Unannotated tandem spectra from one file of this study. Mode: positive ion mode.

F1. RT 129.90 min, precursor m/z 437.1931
pk 64.978 10
pk 80.949 5
pk 90.976 4
pk 100.110 9
pk 139.110 5
pk 228.890 3
pk 233.185 3
pk 259.237 3
pk 369.157 5
pk 437.191 100

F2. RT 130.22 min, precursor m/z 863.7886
pk 156.984 16
pk 197.074 11
pk 267.274 8
pk 550.484 9
pk 575.497 15
pk 576.494 13
pk 578.535 10
pk 603.532 10
pk 660.824 8
pk 863.786 100

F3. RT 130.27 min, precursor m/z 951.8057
pk 46.066 68
pk 47.068 5
pk 119.087 9
pk 121.051 100
pk 314.220 6
pk 314.249 8
pk 653.529 5
pk 686.766 7
pk 919.789 5
pk 934.776 6

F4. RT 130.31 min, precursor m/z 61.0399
pk 44.050 100
pk 46.064 65

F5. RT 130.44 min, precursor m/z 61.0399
pk 44.013 100
pk 44.689 13
pk 45.053 61
pk 46.053 49
pk 61.039 49

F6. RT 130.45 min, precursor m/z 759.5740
pk 87.092 7
pk 184.072 100
pk 185.074 13
pk 504.106 4
pk 759.570 43

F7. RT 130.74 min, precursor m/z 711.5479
pk 74.097 54
pk 226.952 51
pk 264.168 62
pk 302.896 100
pk 343.218 28
pk 543.773 35
pk 545.264 39
pk 576.779 42
pk 651.820 95
pk 665.008 20

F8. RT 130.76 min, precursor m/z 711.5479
pk 337.171 32
pk 412.319 5
pk 413.329 7
pk 472.904 27
pk 495.002 21
pk 507.130 8
pk 524.942 12
pk 652.477 11
pk 680.136 7
pk 711.558 100

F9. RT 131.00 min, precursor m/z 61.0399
pk 43.029 18
pk 44.013 100
pk 44.050 12
pk 45.052 36
pk 46.060 33
pk 61.039 8

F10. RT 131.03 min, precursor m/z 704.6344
pk 46.066 30
pk 184.074 100
pk 226.942 35
pk 362.164 30
pk 364.930 27
pk 369.261 42
pk 369.339 36
pk 536.910 42
pk 568.697 84
pk 673.153 25

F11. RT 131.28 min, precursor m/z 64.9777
pk 64.928 100
pk 65.038 57
pk 65.073 2

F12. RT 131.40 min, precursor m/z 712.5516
pk 40.961 42
pk 75.099 43
pk 158.961 49
pk 226.949 100
pk 343.217 78
pk 356.910 40
pk 362.920 42
pk 369.345 75
pk 576.786 27
pk 680.229 51

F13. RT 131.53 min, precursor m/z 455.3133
pk 46.065 17
pk 64.977 25
pk 144.869 11
pk 184.796 9
pk 251.904 8
pk 274.794 9
pk 274.947 8
pk 288.873 8
pk 319.793 8
pk 455.310 100

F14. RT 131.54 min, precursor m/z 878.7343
pk 46.066 100
pk 878.729 67

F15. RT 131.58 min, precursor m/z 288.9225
pk 58.073 34
pk 72.090 42
pk 74.096 53
pk 90.976 100
pk 112.969 19
pk 132.970 28
pk 166.910 28
pk 182.900 18
pk 203.102 20
pk 205.120 46

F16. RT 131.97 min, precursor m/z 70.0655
pk 42.035 28
pk 44.050 12
pk 53.939 6
pk 70.066 100

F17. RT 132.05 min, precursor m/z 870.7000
pk 226.944 1
pk 320.224 1
pk 364.212 1
pk 472.902 1
pk 632.830 1
pk 758.532 1
pk 802.526 3
pk 838.443 2
pk 838.543 1
pk 870.699 100

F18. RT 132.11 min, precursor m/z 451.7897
pk 90.977 100
pk 111.081 38
pk 133.084 18
pk 182.120 47
pk 264.928 43
pk 272.800 43
pk 316.794 46
pk 333.797 21
pk 369.800 28
pk 389.456 35

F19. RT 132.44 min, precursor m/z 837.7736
pk 430.908 11
pk 537.485 58
pk 538.490 84
pk 550.488 23
pk 563.504 35
pk 564.503 100
pk 577.517 22
pk 578.521 50
pk 592.539 15
pk 837.768 33

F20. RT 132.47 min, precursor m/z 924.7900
pk 121.101 31
pk 251.958 26
pk 252.877 31
pk 523.314 37
pk 599.495 71
pk 625.507 28
pk 627.536 99
pk 856.737 32
pk 907.776 58
pk 924.794 100

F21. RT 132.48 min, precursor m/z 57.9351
pk 42.035 31
pk 43.043 14
pk 56.049 9
pk 57.935 100

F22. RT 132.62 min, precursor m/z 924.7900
pk 99.082 22
pk 203.177 20
pk 271.242 18
pk 599.501 67
pk 601.511 23
pk 625.515 21
pk 627.537 100
pk 628.533 33
pk 907.774 43
pk 924.802 47

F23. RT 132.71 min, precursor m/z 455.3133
pk 90.976 6
pk 144.918 4
pk 238.138 12
pk 250.893 5
pk 274.797 5
pk 276.988 7
pk 319.183 7
pk 320.790 6
pk 381.781 7
pk 455.312 100

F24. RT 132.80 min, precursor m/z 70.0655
pk 42.034 42
pk 43.054 16
pk 44.050 78
pk 53.039 35
pk 55.043 100
pk 55.073 4
pk 68.049 21
pk 70.063 28

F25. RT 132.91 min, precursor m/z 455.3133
pk 104.992 17
pk 168.964 9
pk 188.034 16
pk 274.793 7
pk 315.154 23
pk 319.787 11
pk 329.165 9
pk 409.794 13
pk 412.249 6
pk 455.309 100

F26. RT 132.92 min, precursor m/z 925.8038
pk 46.066 100
pk 262.224 13
pk 600.500 28
pk 601.517 14
pk 625.517 19
pk 626.529 25
pk 627.533 41
pk 628.536 100
pk 908.770 59
pk 925.799 85

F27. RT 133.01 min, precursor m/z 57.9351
pk 42.035 24
pk 43.041 9
pk 44.049 6
pk 56.049 5
pk 57.935 100

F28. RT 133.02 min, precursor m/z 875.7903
pk 46.066 20
pk 575.502 41
pk 576.504 100
pk 577.511 11
pk 578.517 7
pk 601.513 6
pk 602.521 9
pk 603.529 14
pk 604.535 47
pk 875.788 37

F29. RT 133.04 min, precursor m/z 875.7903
pk 46.066 21
pk 575.503 37
pk 576.505 100
pk 577.514 9
pk 578.521 8
pk 602.519 8
pk 603.531 19
pk 604.537 35
pk 858.754 5
pk 875.787 37

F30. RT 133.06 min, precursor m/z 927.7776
pk 46.066 100
pk 296.858 4
pk 332.274 8
pk 601.495 4

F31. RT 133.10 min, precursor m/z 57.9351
pk 41.039 2
pk 42.035 21
pk 42.173 2
pk 43.043 12
pk 56.051 1
pk 57.935 100

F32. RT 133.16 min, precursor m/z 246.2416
pk 51.941 34
pk 57.071 17
pk 68.982 12
pk 128.871 13
pk 140.869 21
pk 166.860 12
pk 169.864 19
pk 172.861 70
pk 184.201 12
pk 246.241 100

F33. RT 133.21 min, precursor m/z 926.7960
pk 46.066 100
pk 601.508 4
pk 627.527 6
pk 629.538 5
pk 909.782 8
pk 926.808 17

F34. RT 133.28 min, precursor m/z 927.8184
pk 46.066 100
pk 47.069 5
pk 306.892 4
pk 909.889 7

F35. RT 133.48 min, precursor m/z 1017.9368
pk 86.097 5
pk 189.161 5
pk 203.176 6
pk 245.224 5
pk 369.288 4
pk 369.349 100
pk 370.353 5
pk 649.574 4
pk 1017.933 38

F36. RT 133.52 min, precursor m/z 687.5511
pk 262.923 31
pk 292.960 48
pk 319.217 42
pk 347.886 17
pk 348.864 87
pk 358.057 85
pk 402.892 100
pk 414.958 10
pk 494.760 23
pk 620.565 42

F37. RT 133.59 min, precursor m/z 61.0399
pk 44.013 100
pk 45.053 40
pk 46.055 32
pk 57.013 12
pk 61.039 25

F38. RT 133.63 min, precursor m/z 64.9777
pk 63.023 100

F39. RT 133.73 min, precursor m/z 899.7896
pk 269.224 14
pk 287.235 17
pk 313.273 13
pk 577.518 45
pk 578.521 100
pk 600.506 17
pk 625.516 12
pk 626.519 31
pk 882.763 18
pk 899.789 55

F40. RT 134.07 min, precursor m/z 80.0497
pk 46.987 18
pk 53.039 100
pk 80.049 100

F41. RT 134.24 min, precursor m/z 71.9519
pk 42.034 22
pk 44.050 100
pk 54.034 7
pk 55.934 4
pk 56.049 7
pk 70.063 5
pk 71.952 24

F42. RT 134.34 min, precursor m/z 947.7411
pk 81.069 12
pk 90.092 9
pk 383.250 5
pk 540.888 6
pk 601.508 5
pk 603.534 6
pk 743.700 5
pk 799.661 8
pk 879.742 100
pk 880.737 18

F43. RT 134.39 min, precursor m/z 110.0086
pk 64.997 26
pk 65.040 21
pk 68.982 100
pk 80.048 9
pk 82.066 14
pk 108.045 7

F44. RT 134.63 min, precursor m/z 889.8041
pk 158.961 40
pk 577.520 11
pk 594.551 14
pk 607.609 10
pk 617.758 15
pk 723.111 18
pk 747.700 18
pk 770.654 23
pk 871.871 17
pk 889.810 100

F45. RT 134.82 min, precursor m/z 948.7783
pk 93.069 6
pk 135.114 10
pk 297.260 6
pk 311.230 7
pk 603.535 41
pk 627.532 8
pk 649.514 22
pk 880.742 100
pk 881.745 16
pk 931.761 11

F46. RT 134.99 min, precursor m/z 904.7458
pk 46.066 94
pk 47.069 14
pk 904.743 100

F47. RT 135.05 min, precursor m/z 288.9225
pk 80.965 9
pk 90.977 100
pk 123.116 10
pk 150.875 5
pk 151.032 11
pk 154.895 5
pk 166.872 6
pk 180.884 7
pk 212.232 6
pk 242.243 5

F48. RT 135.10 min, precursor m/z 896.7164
pk 227.995 2
pk 471.110 2
pk 498.898 2
pk 524.848 1
pk 560.789 2
pk 616.471 1
pk 624.736 2
pk 816.769 1
pk 828.545 1
pk 896.718 100

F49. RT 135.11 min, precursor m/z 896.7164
pk 90.977 3
pk 184.070 2
pk 541.270 1
pk 556.864 1
pk 692.864 1
pk 825.203 1
pk 828.535 1
pk 864.948 1
pk 881.041 1
pk 896.718 100

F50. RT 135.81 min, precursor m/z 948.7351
pk 603.532 10
pk 627.527 5
pk 649.509 7
pk 880.743 100
pk 881.745 16

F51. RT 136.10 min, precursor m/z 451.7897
pk 109.099 100
pk 170.861 61
pk 199.863 95
pk 271.797 35
pk 300.036 38
pk 316.790 96
pk 317.803 45
pk 341.837 49
pk 348.283 50
pk 400.864 69

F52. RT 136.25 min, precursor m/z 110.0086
pk 66.033 62
pk 67.040 12
pk 68.983 94
pk 69.935 73
pk 69.967 5
pk 72.082 100
pk 79.942 37

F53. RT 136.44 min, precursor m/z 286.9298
pk 51.941 12
pk 81.069 15
pk 105.069 10
pk 112.968 13
pk 150.891 9
pk 164.873 100
pk 165.871 9
pk 180.904 17
pk 210.907 9
pk 226.902 12

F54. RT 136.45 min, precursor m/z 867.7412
pk 226.947 2
pk 260.882 2
pk 527.781 2
pk 552.901 2
pk 585.477 1
pk 595.819 11
pk 603.539 1
pk 732.982 3
pk 795.947 2
pk 867.740 100

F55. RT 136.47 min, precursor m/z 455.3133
pk 90.976 13
pk 109.102 9
pk 187.036 14
pk 189.040 9
pk 269.132 11
pk 274.792 24
pk 319.788 20
pk 381.258 26
pk 388.179 11
pk 455.316 100

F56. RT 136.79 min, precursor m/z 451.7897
pk 46.065 64
pk 90.976 32
pk 220.932 23
pk 237.142 40
pk 316.793 23
pk 357.808 41
pk 381.237 17
pk 401.818 44
pk 406.790 100
pk 407.795 35

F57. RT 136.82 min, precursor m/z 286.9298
pk 148.876 15
pk 162.879 22
pk 164.872 100
pk 165.873 24
pk 168.867 23
pk 178.888 18
pk 180.870 20
pk 184.862 19
pk 210.910 49
pk 269.291 14

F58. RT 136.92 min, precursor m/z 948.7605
pk 109.099 6
pk 159.113 7
pk 227.175 7
pk 472.907 4
pk 559.480 4
pk 603.531 26
pk 665.499 4
pk 880.741 100
pk 881.742 16
pk 931.752 5

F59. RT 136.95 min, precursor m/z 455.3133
pk 64.977 10
pk 189.042 7
pk 273.788 11
pk 293.023 6
pk 319.790 32
pk 320.697 4
pk 320.791 8
pk 392.019 4
pk 408.782 13
pk 455.312 100

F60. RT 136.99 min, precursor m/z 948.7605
pk 109.100 6
pk 239.234 9
pk 263.237 9
pk 267.264 10
pk 341.301 8
pk 603.531 29
pk 608.870 13
pk 647.488 7
pk 880.744 100
pk 881.745 16

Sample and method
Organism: Homo sapiens
MS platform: 6545 Q-TOF LC/MS
Title: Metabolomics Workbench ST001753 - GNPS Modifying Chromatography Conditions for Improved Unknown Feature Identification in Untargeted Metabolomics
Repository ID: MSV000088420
